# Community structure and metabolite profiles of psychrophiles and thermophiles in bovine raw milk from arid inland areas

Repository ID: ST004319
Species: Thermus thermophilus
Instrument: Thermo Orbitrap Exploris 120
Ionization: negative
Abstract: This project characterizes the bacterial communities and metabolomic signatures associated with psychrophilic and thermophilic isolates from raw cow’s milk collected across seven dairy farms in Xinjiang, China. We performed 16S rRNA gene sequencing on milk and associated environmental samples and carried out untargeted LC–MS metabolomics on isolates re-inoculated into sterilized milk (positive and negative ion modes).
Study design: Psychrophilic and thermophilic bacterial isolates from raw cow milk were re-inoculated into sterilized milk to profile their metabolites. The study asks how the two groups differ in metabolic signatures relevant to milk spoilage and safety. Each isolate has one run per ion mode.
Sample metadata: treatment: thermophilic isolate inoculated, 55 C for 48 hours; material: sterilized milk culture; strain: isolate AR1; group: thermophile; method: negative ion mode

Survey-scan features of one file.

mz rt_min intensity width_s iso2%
464.3133 7.43 1.0e5 2 -
632.1714 7.43 1.3e5 20 -
780.2145 7.43 1.0e5 4 -
796.5991 7.44 1.3e5 3 -
297.0475 7.44 1.3e5 2 -
487.8872 7.44 1.2e5 3 -
837.5223 7.45 1.6e5 2 -
889.5167 7.45 1.6e5 2 -
889.4512 7.45 1.3e5 2 -
100.9261 7.46 1.6e5 6 -
908.8308 7.46 1.1e5 2 -
163.1085 7.46 1.1e5 3 -
930.7771 7.46 1.3e5 2 -
827.2163 7.46 1.3e5 2 -
497.0746 7.46 1.3e5 2 -
354.3464 7.46 1.2e5 7 -
254.2297 7.46 1.2e5 2 -
239.0672 7.46 1.1e5 1 -
788.5739 7.47 1.7e5 2 -
827.1621 7.47 1.6e5 2 -
691.4971 7.47 9.3e4 2 -
409.2202 7.48 1.4e5 7 -
